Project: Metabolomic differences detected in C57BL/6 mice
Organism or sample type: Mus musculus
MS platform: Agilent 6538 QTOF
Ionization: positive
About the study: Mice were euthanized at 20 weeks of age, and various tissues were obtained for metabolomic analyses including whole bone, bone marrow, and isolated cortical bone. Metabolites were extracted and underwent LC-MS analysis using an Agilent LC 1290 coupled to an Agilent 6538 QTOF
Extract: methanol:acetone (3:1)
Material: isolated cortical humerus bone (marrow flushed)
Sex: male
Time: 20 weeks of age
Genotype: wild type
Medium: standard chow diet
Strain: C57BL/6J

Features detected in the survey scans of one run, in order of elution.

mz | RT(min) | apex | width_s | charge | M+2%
1013.680 | 2.39 | 2.2e3 | 19 | - | -
1059.766 | 2.39 | 2.2e3 | 10 | - | -
1000.665 | 2.39 | 2.1e3 | 22 | - | -
343.126 | 2.39 | 2.1e3 | 16 | - | -
282.271 | 2.39 | 2.0e3 | 20 | - | -
761.829 | 2.39 | 1.8e3 | 7 | - | -
447.894 | 2.41 | 1.0e4 | 31 | - | -
532.347 | 2.41 | 8.2e3 | 22 | - | -
106.112 | 2.41 | 8.0e3 | 10 | - | -
583.873 | 2.41 | 6.0e3 | 33 | - | -
493.770 | 2.41 | 5.4e3 | 10 | - | -
804.819 | 2.41 | 5.0e3 | 29 | - | -
467.287 | 2.41 | 3.7e3 | 16 | - | -
421.896 | 2.41 | 3.0e3 | 25 | - | -
1001.552 | 2.41 | 2.5e3 | 25 | - | -
404.905 | 2.41 | 2.3e3 | 11 | - | -
407.217 | 2.41 | 2.2e3 | 12 | - | -
388.235 | 2.41 | 2.2e3 | 31 | - | -
425.131 | 2.41 | 2.1e3 | 18 | - | -
1161.740 | 2.41 | 2.1e3 | 18 | - | -
135.118 | 2.43 | 9.2e3 | 82 | - | -
496.323 | 2.43 | 8.8e3 | 16 | 2 | -
489.813 | 2.43 | 8.3e3 | 29 | 1 | -
600.860 | 2.43 | 7.0e3 | 27 | - | -
929.605 | 2.43 | 7.0e3 | 12 | 1 | -
196.128 | 2.43 | 3.9e3 | 72 | - | -
511.209 | 2.43 | 3.8e3 | 10 | - | -
872.806 | 2.43 | 3.8e3 | 29 | - | -
940.792 | 2.43 | 3.4e3 | 29 | - | -
1025.772 | 2.43 | 2.9e3 | 23 | - | -
574.857 | 2.43 | 2.7e3 | 26 | - | -
969.657 | 2.43 | 2.7e3 | 26 | - | -
189.067 | 2.43 | 2.5e3 | 15 | - | -
642.847 | 2.43 | 2.4e3 | 20 | - | -
437.867 | 2.43 | 2.4e3 | 33 | - | -
933.821 | 2.43 | 2.3e3 | 15 | - | -
608.866 | 2.43 | 2.2e3 | 10 | - | -
488.421 | 2.43 | 2.1e3 | 7 | - | -
709.819 | 2.43 | 2.0e3 | 15 | - | -
472.293 | 2.43 | 2.0e3 | 11 | - | -
1229.725 | 2.43 | 1.7e3 | 18 | - | -
285.183 | 2.43 | 1.7e3 | 16 | - | -
1212.733 | 2.43 | 1.7e3 | 14 | - | -
126.973 | 2.43 | 1.5e3 | 14 | - | -
476.793 | 2.45 | 8.4e3 | 22 | - | -
551.305 | 2.45 | 6.7e3 | 29 | 2 | -
598.459 | 2.45 | 3.9e3 | 25 | - | -
561.239 | 2.45 | 3.3e3 | 12 | - | -
465.260 | 2.45 | 2.5e3 | 25 | - | -
1144.738 | 2.45 | 2.4e3 | 11 | - | -
353.910 | 2.45 | 2.2e3 | 14 | - | -
1092.731 | 2.45 | 1.7e3 | 8 | - | -
777.799 | 2.45 | 1.5e3 | 10 | - | -
228.118 | 2.48 | 6.7e3 | 19 | - | -
217.097 | 2.48 | 6.5e3 | 42 | - | -
821.808 | 2.48 | 4.3e3 | 23 | - | -
685.842 | 2.48 | 4.2e3 | 18 | - | -
770.821 | 2.48 | 3.7e3 | 16 | - | -
901.538 | 2.48 | 3.6e3 | 11 | - | -
974.774 | 2.48 | 3.2e3 | 20 | - | -
838.804 | 2.48 | 3.2e3 | 16 | - | -
386.216 | 2.48 | 3.1e3 | 34 | - | -
462.264 | 2.48 | 2.8e3 | 8 | - | -
991.765 | 2.48 | 2.7e3 | 8 | - | -
168.133 | 2.48 | 2.7e3 | 45 | - | -
482.307 | 2.48 | 2.7e3 | 26 | - | -
328.198 | 2.48 | 2.5e3 | 5 | - | -
1093.754 | 2.48 | 2.3e3 | 23 | - | -
516.451 | 2.48 | 1.9e3 | 8 | - | -
729.410 | 2.48 | 1.4e3 | 14 | - | -
260.925 | 2.50 | 5.9e3 | 14 | - | -
617.850 | 2.50 | 5.8e3 | 22 | - | -
753.826 | 2.50 | 5.8e3 | 23 | - | -
481.879 | 2.50 | 5.0e3 | 19 | - | -
861.488 | 2.50 | 4.7e3 | 14 | 1 | -
110.093 | 2.50 | 4.6e3 | 25 | - | -
154.120 | 2.50 | 4.4e3 | 35 | - | -
906.788 | 2.50 | 3.2e3 | 19 | - | -
769.798 | 2.50 | 2.9e3 | 15 | - | -
190.140 | 2.50 | 2.8e3 | 42 | - | -
1042.762 | 2.50 | 2.6e3 | 20 | - | -
1127.745 | 2.50 | 2.3e3 | 20 | - | -
1007.752 | 2.50 | 2.3e3 | 12 | - | -
1110.745 | 2.50 | 2.0e3 | 16 | - | -
1246.719 | 2.50 | 1.5e3 | 12 | - | -
464.885 | 2.52 | 8.2e3 | 25 | - | -
175.952 | 2.52 | 6.9e3 | 25 | - | -
549.861 | 2.52 | 6.3e3 | 15 | - | -
379.907 | 2.52 | 5.7e3 | 15 | - | -
311.923 | 2.52 | 5.4e3 | 25 | - | -
685.833 | 2.52 | 5.1e3 | 18 | - | -
480.864 | 2.52 | 3.9e3 | 23 | - | -
192.941 | 2.52 | 3.6e3 | 20 | - | -
413.891 | 2.52 | 3.5e3 | 11 | - | -
701.808 | 2.52 | 3.1e3 | 12 | - | -
345.902 | 2.52 | 2.9e3 | 18 | - | -
905.771 | 2.52 | 2.9e3 | 19 | - | -
490.807 | 2.52 | 2.8e3 | 25 | - | -
922.762 | 2.52 | 2.8e3 | 10 | - | -
276.898 | 2.52 | 2.7e3 | 10 | - | -
1058.720 | 2.52 | 2.7e3 | 10 | - | -
565.837 | 2.52 | 2.4e3 | 8 | - | -
412.872 | 2.52 | 2.4e3 | 16 | - | -
344.887 | 2.52 | 2.4e3 | 11 | - | -
990.749 | 2.52 | 2.3e3 | 8 | - | -
1075.734 | 2.52 | 2.2e3 | 10 | - | -
1178.728 | 2.52 | 2.0e3 | 14 | - | -
1109.727 | 2.52 | 1.7e3 | 11 | - | -
328.910 | 2.55 | 4.2e3 | 22 | - | -
533.350 | 2.55 | 3.6e3 | 7 | - | -
514.303 | 2.55 | 3.5e3 | 23 | - | -
837.787 | 2.55 | 3.2e3 | 12 | - | -
1058.733 | 2.55 | 2.4e3 | 11 | - | -
854.775 | 2.55 | 2.3e3 | 5 | - | -
326.241 | 2.55 | 2.3e3 | 8 | - | -
930.591 | 2.55 | 2.0e3 | 11 | - | -
1143.716 | 2.55 | 1.6e3 | 8 | - | -
310.303 | 2.55 | 1.5e3 | 7 | - | -
504.820 | 2.57 | 1.0e4 | 22 | 2 | -
396.897 | 2.57 | 5.1e3 | 18 | - | -
178.140 | 2.57 | 4.1e3 | 52 | - | -
1035.629 | 2.57 | 3.8e3 | 25 | 1 | -
1041.728 | 2.57 | 3.1e3 | 8 | - | -
480.857 | 2.57 | 2.8e3 | 23 | - | -
633.823 | 2.57 | 2.6e3 | 22 | - | -
463.267 | 2.57 | 2.5e3 | 11 | - | -
1057.708 | 2.57 | 2.5e3 | 15 | - | -
270.969 | 2.57 | 2.3e3 | 5 | - | -
218.170 | 2.57 | 2.3e3 | 37 | - | -
973.752 | 2.57 | 2.2e3 | 15 | - | -
327.896 | 2.57 | 2.0e3 | 22 | - | -
726.811 | 2.57 | 1.9e3 | 11 | - | -
986.649 | 2.57 | 1.7e3 | 12 | - | -
1195.716 | 2.57 | 1.6e3 | 5 | - | -
1007.580 | 2.59 | 9.4e3 | 18 | 1 | 35
1021.617 | 2.59 | 8.2e3 | 23 | - | -
180.133 | 2.59 | 4.1e3 | 23 | - | -
545.279 | 2.59 | 3.3e3 | 5 | - | -
541.841 | 2.59 | 3.2e3 | 12 | - | -
820.792 | 2.59 | 3.0e3 | 11 | - | -
489.882 | 2.59 | 3.0e3 | 12 | - | -
616.839 | 2.59 | 2.8e3 | 11 | - | -
213.139 | 2.59 | 2.6e3 | 45 | - | -
752.814 | 2.59 | 2.5e3 | 11 | - | -
658.817 | 2.59 | 2.0e3 | 25 | - | -
251.198 | 2.61 | 6.7e3 | 14 | - | -
972.634 | 2.61 | 5.3e3 | 11 | 1 | -
534.339 | 2.61 | 4.7e3 | 11 | - | -
463.873 | 2.61 | 4.2e3 | 22 | - | -
555.232 | 2.61 | 4.1e3 | 23 | - | -
142.119 | 2.61 | 4.0e3 | 57 | - | -
119.123 | 2.61 | 3.9e3 | 35 | - | -
151.121 | 2.61 | 3.9e3 | 12 | - | -
222.164 | 2.61 | 3.6e3 | 15 | - | -
149.110 | 2.61 | 3.4e3 | 63 | - | -
787.831 | 2.61 | 3.2e3 | 11 | - | -
275.107 | 2.61 | 3.0e3 | 25 | - | -
684.822 | 2.61 | 3.0e3 | 23 | - | -
888.781 | 2.61 | 2.6e3 | 22 | - | -
871.789 | 2.61 | 2.4e3 | 18 | - | -
641.833 | 2.61 | 2.3e3 | 12 | - | -
1023.622 | 2.61 | 1.7e3 | 12 | - | -
701.329 | 2.61 | 1.5e3 | 11 | - | -
526.322 | 2.64 | 9.2e3 | 8 | - | -
509.778 | 2.64 | 7.3e3 | 10 | 2 | -
200.950 | 2.64 | 6.9e3 | 25 | - | -
505.797 | 2.64 | 6.6e3 | 18 | - | -
573.315 | 2.64 | 5.2e3 | 29 | - | -
378.897 | 2.64 | 4.6e3 | 8 | - | -
533.840 | 2.64 | 4.3e3 | 14 | - | -
117.109 | 2.64 | 4.2e3 | 57 | - | -
489.298 | 2.64 | 3.9e3 | 23 | - | -
735.821 | 2.64 | 3.9e3 | 15 | - | -
112.109 | 2.64 | 3.5e3 | 14 | - | -
625.854 | 2.64 | 3.3e3 | 27 | - | -
595.332 | 2.64 | 3.2e3 | 22 | 2 | -
557.874 | 2.64 | 3.1e3 | 31 | - | -
302.965 | 2.64 | 3.1e3 | 12 | - | -
803.803 | 2.64 | 3.0e3 | 20 | - | -
566.880 | 2.64 | 3.0e3 | 7 | - | -
608.866 | 2.64 | 2.9e3 | 5 | - | -
278.225 | 2.64 | 2.4e3 | 26 | - | -
144.977 | 2.64 | 2.4e3 | 25 | - | -
624.846 | 2.64 | 2.4e3 | 10 | - | -
956.768 | 2.64 | 2.3e3 | 18 | - | -
923.799 | 2.64 | 2.2e3 | 8 | - | -
709.819 | 2.64 | 2.0e3 | 10 | - | -
513.310 | 2.64 | 1.9e3 | 11 | - | -
922.784 | 2.64 | 1.5e3 | 5 | - | -
226.152 | 2.66 | 9.4e3 | 90 | - | -
484.279 | 2.66 | 8.8e3 | 11 | 2 | -
234.976 | 2.66 | 8.7e3 | 15 | - | -
176.150 | 2.66 | 7.9e3 | 20 | - | -
527.328 | 2.66 | 6.3e3 | 15 | - | -
174.934 | 2.66 | 3.8e3 | 18 | - | -
104.954 | 2.66 | 3.8e3 | 10 | - | -
581.304 | 2.66 | 3.8e3 | 12 | 2 | -
446.879 | 2.66 | 3.7e3 | 11 | - | -
132.099 | 2.66 | 3.3e3 | 45 | - | -
599.846 | 2.66 | 3.1e3 | 22 | - | -
477.294 | 2.66 | 2.8e3 | 22 | - | -
133.956 | 2.66 | 2.6e3 | 23 | - | -
472.898 | 2.66 | 2.4e3 | 10 | - | -
473.813 | 2.66 | 2.3e3 | 14 | - | -
702.850 | 2.66 | 2.1e3 | 7 | - | -
163.125 | 2.66 | 1.9e3 | 33 | - | -
1024.756 | 2.66 | 1.9e3 | 10 | - | -
111.088 | 2.66 | 1.8e3 | 15 | - | -
718.826 | 2.66 | 1.8e3 | 8 | - | -
272.178 | 2.68 | 8.5e3 | 27 | - | -
109.081 | 2.68 | 5.9e3 | 80 | - | -
338.958 | 2.68 | 5.2e3 | 18 | - | -
945.565 | 2.68 | 3.8e3 | 12 | 1 | -
263.200 | 2.68 | 3.4e3 | 48 | - | -
146.115 | 2.68 | 3.3e3 | 65 | - | -
227.158 | 2.68 | 3.0e3 | 95 | - | -
504.320 | 2.68 | 2.8e3 | 25 | - | -
667.828 | 2.68 | 2.5e3 | 18 | - | -
254.244 | 2.68 | 2.4e3 | 78 | - | -
266.193 | 2.68 | 2.1e3 | 8 | - | -
273.178 | 2.68 | 2.0e3 | 22 | - | -
492.264 | 2.68 | 1.9e3 | 7 | - | -
240.230 | 2.68 | 1.8e3 | 7 | - | -
519.324 | 2.70 | 4.6e3 | 7 | - | -
332.953 | 2.70 | 4.3e3 | 23 | - | -
461.188 | 2.70 | 2.4e3 | 7 | - | -
611.314 | 2.70 | 1.8e3 | 5 | - | -
597.336 | 2.70 | 1.7e3 | 8 | - | -
566.325 | 2.70 | 1.6e3 | 10 | - | -
428.990 | 2.70 | 1.3e3 | 15 | - | -
449.021 | 2.73 | 7.4e3 | 19 | - | -
250.950 | 2.73 | 3.1e3 | 25 | - | -
395.886 | 2.73 | 2.9e3 | 22 | - | -
165.135 | 2.73 | 2.3e3 | 41 | - | -
537.930 | 2.73 | 2.3e3 | 7 | - | -
533.993 | 2.73 | 2.1e3 | 14 | - | -
583.285 | 2.75 | 6.5e3 | 23 | - | -
536.318 | 2.75 | 2.7e3 | 18 | - | -
499.303 | 2.75 | 2.3e3 | 16 | - | -
141.105 | 2.75 | 2.3e3 | 10 | - | -
349.943 | 2.75 | 2.0e3 | 8 | - | -
333.969 | 2.75 | 1.7e3 | 8 | - | -
564.820 | 2.75 | 1.6e3 | 10 | - | -
563.853 | 2.77 | 3.3e3 | 8 | - | -
512.814 | 2.77 | 3.2e3 | 12 | - | -
466.010 | 2.77 | 2.7e3 | 10 | - | -
275.886 | 2.77 | 2.0e3 | 10 | - | -
449.279 | 2.77 | 1.6e3 | 14 | - | -
570.845 | 2.80 | 9.8e3 | 8 | 1 | -
385.171 | 2.80 | 9.5e3 | 8 | - | -
534.821 | 2.80 | 9.0e3 | 8 | 2 | -
1051.603 | 2.80 | 6.6e3 | 19 | 1 | 28
401.148 | 2.80 | 5.5e3 | 8 | - | -
464.997 | 2.80 | 4.5e3 | 8 | - | -
581.883 | 2.80 | 3.4e3 | 8 | - | -
413.997 | 2.80 | 2.8e3 | 10 | - | -
370.904 | 2.80 | 2.5e3 | 12 | - | -
729.410 | 2.80 | 2.0e3 | 19 | - | -
236.932 | 2.80 | 1.8e3 | 12 | - | -
471.062 | 2.80 | 1.7e3 | 14 | - | -
556.831 | 2.82 | 7.7e3 | 20 | 2 | -
599.259 | 2.82 | 7.2e3 | 15 | 1 | -
344.997 | 2.82 | 5.5e3 | 18 | - | -
578.833 | 2.82 | 4.5e3 | 8 | - | -
230.108 | 2.82 | 3.8e3 | 10 | - | -
174.998 | 2.82 | 3.7e3 | 7 | - | -
398.020 | 2.82 | 3.0e3 | 15 | - | -
566.317 | 2.82 | 2.1e3 | 11 | - | -
963.551 | 2.82 | 1.8e3 | 8 | - | -
444.397 | 2.82 | 1.6e3 | 16 | - | -
194.161 | 2.84 | 1.0e4 | 60 | - | -
415.250 | 2.84 | 8.2e3 | 11 | - | -
556.322 | 2.84 | 7.6e3 | 10 | - | -
551.828 | 2.84 | 6.2e3 | 7 | - | -
1022.619 | 2.84 | 4.8e3 | 23 | 1 | -
494.249 | 2.84 | 3.7e3 | 12 | 2 | -
611.306 | 2.84 | 3.4e3 | 7 | 2 | -
517.344 | 2.84 | 3.2e3 | 7 | - | -
214.951 | 2.84 | 3.0e3 | 16 | - | -
360.232 | 2.84 | 2.5e3 | 14 | - | -
219.961 | 2.84 | 2.1e3 | 7 | - | -
541.833 | 2.86 | 8.8e3 | 20 | - | -
603.318 | 2.86 | 5.1e3 | 19 | 2 | -
487.261 | 2.86 | 3.4e3 | 12 | - | -
505.219 | 2.86 | 2.8e3 | 10 | - | -
539.052 | 2.86 | 2.3e3 | 11 | - | -
745.351 | 2.86 | 2.2e3 | 11 | - | -
596.334 | 2.86 | 1.8e3 | 8 | - | -
629.339 | 2.86 | 1.8e3 | 16 | - | -
495.123 | 2.86 | 1.7e3 | 14 | - | -
1073.679 | 2.86 | 1.6e3 | 8 | - | -
397.001 | 2.86 | 1.5e3 | 11 | - | -
450.023 | 2.86 | 1.4e3 | 7 | - | -
312.021 | 2.89 | 5.0e3 | 26 | - | -
380.008 | 2.89 | 4.5e3 | 40 | - | -
989.590 | 2.89 | 3.5e3 | 11 | 1 | -
377.146 | 2.89 | 3.4e3 | 14 | - | -
503.813 | 2.89 | 3.0e3 | 10 | - | -
447.997 | 2.89 | 2.8e3 | 40 | - | -
557.833 | 2.89 | 2.6e3 | 11 | - | -
389.175 | 2.89 | 2.4e3 | 8 | - | -
370.911 | 2.89 | 1.5e3 | 16 | - | -
584.991 | 2.89 | 1.4e3 | 8 | - | -
460.307 | 2.91 | 9.7e3 | 15 | 1 | -
498.301 | 2.91 | 8.9e3 | 5 | - | -
514.272 | 2.91 | 8.2e3 | 16 | 2 | -
507.300 | 2.91 | 4.4e3 | 11 | - | -
344.990 | 2.91 | 3.6e3 | 12 | - | -
495.827 | 2.91 | 3.6e3 | 19 | - | -
515.985 | 2.91 | 2.0e3 | 10 | - | -
973.617 | 2.91 | 1.6e3 | 11 | - | -
440.235 | 2.93 | 2.8e3 | 8 | - | -
526.330 | 2.93 | 2.7e3 | 14 | - | -
327.996 | 2.93 | 2.5e3 | 33 | - | -
216.191 | 2.93 | 2.1e3 | 12 | - | -
679.300 | 2.93 | 1.6e3 | 12 | - | -
568.297 | 2.95 | 8.2e3 | 18 | 2 | -
198.125 | 2.95 | 4.2e3 | 48 | - | -
354.931 | 2.95 | 3.7e3 | 11 | - | -
663.333 | 2.95 | 2.1e3 | 11 | - | -
649.291 | 2.95 | 1.6e3 | 10 | - | -
112.046 | 2.98 | 9.2e3 | 40 | - | -
266.068 | 2.98 | 9.1e3 | 33 | - | -
525.205 | 2.98 | 3.4e3 | 14 | - | -
521.315 | 2.98 | 2.2e3 | 16 | - | -
304.298 | 2.98 | 2.2e3 | 11 | - | -
111.040 | 2.98 | 1.7e3 | 15 | - | -
773.431 | 2.98 | 1.6e3 | 8 | - | -
240.230 | 2.98 | 1.5e3 | 10 | - | -
573.899 | 3.00 | 6.2e3 | 7 | - | -
603.899 | 3.00 | 5.0e3 | 19 | - | -
198.121 | 3.00 | 4.4e3 | 22 | - | -
595.909 | 3.00 | 4.2e3 | 22 | 1 | -
593.856 | 3.00 | 4.1e3 | 18 | - | -
242.277 | 3.00 | 3.0e3 | 16 | - | -
1095.632 | 3.00 | 2.9e3 | 19 | - | -
282.277 | 3.00 | 2.5e3 | 14 | - | -
515.977 | 3.00 | 2.2e3 | 10 | - | -
331.198 | 3.00 | 2.1e3 | 14 | - | -
230.113 | 3.00 | 2.0e3 | 5 | - | -
1007.577 | 3.00 | 1.8e3 | 8 | - | -
541.210 | 3.00 | 1.5e3 | 14 | - | -
549.828 | 3.02 | 8.8e3 | 22 | 2 | -
517.265 | 3.02 | 2.9e3 | 10 | - | -
395.160 | 3.02 | 2.7e3 | 11 | - | -
723.327 | 3.02 | 2.3e3 | 15 | - | -
707.347 | 3.02 | 2.2e3 | 11 | - | -
751.374 | 3.02 | 1.8e3 | 12 | - | -
161.106 | 3.02 | 1.7e3 | 7 | - | -
387.133 | 3.04 | 9.3e3 | 22 | 1 | -
1081.611 | 3.04 | 7.1e3 | 19 | 1 | 22
373.118 | 3.04 | 6.7e3 | 14 | - | -
207.070 | 3.04 | 4.8e3 | 25 | - | -
627.308 | 3.04 | 4.4e3 | 22 | - | -
425.131 | 3.04 | 3.5e3 | 8 | - | -
403.101 | 3.04 | 3.3e3 | 14 | - | -
563.366 | 3.04 | 3.1e3 | 12 | - | -
633.315 | 3.04 | 3.0e3 | 25 | - | -
569.209 | 3.04 | 3.0e3 | 12 | - | -
671.337 | 3.04 | 2.9e3 | 27 | - | -
523.103 | 3.04 | 2.9e3 | 15 | - | -
509.088 | 3.04 | 2.4e3 | 14 | - | -
507.128 | 3.04 | 2.2e3 | 20 | - | -
441.104 | 3.04 | 2.0e3 | 20 | - | -
555.191 | 3.04 | 1.7e3 | 8 | - | -
267.073 | 3.04 | 1.7e3 | 16 | - | -
147.087 | 3.07 | 7.2e3 | 64 | - | -
542.335 | 3.07 | 6.8e3 | 20 | 2 | -
343.126 | 3.07 | 5.3e3 | 18 | - | -
336.064 | 3.07 | 5.1e3 | 15 | - | -
320.090 | 3.07 | 4.4e3 | 8 | - | -
381.128 | 3.07 | 3.3e3 | 14 | - | -
540.223 | 3.07 | 2.6e3 | 10 | - | -
1065.638 | 3.07 | 2.4e3 | 18 | 1 | -
504.328 | 3.09 | 9.0e3 | 12 | 1 | -
643.288 | 3.09 | 5.9e3 | 25 | - | -
478.313 | 3.09 | 5.0e3 | 22 | - | -
625.333 | 3.09 | 4.1e3 | 27 | 2 | -
563.853 | 3.09 | 4.1e3 | 23 | - | -
431.002 | 3.09 | 3.7e3 | 20 | - | -
617.340 | 3.09 | 2.0e3 | 10 | - | -
583.973 | 3.09 | 1.9e3 | 7 | - | -
520.315 | 3.11 | 9.4e3 | 18 | 2 | -
196.977 | 3.11 | 5.5e3 | 14 | - | -
110.093 | 3.11 | 4.7e3 | 16 | - | -
563.845 | 3.11 | 3.5e3 | 23 | - | -
572.342 | 3.11 | 3.4e3 | 10 | - | -
459.270 | 3.11 | 3.3e3 | 12 | - | -
597.336 | 3.11 | 2.6e3 | 12 | - | -
525.827 | 3.11 | 2.4e3 | 14 | - | -
245.019 | 3.11 | 2.4e3 | 11 | - | -
289.155 | 3.11 | 2.0e3 | 63 | - | -
531.954 | 3.11 | 1.8e3 | 26 | - | -
535.312 | 3.11 | 1.5e3 | 16 | - | -
297.212 | 3.11 | 1.5e3 | 16 | - | -
600.963 | 3.11 | 1.4e3 | 14 | - | -
274.271 | 3.11 | 1.4e3 | 33 | - | -
536.286 | 3.14 | 9.1e3 | 22 | 2 | -
131.959 | 3.14 | 5.5e3 | 50 | - | -
549.241 | 3.14 | 4.8e3 | 11 | - | -
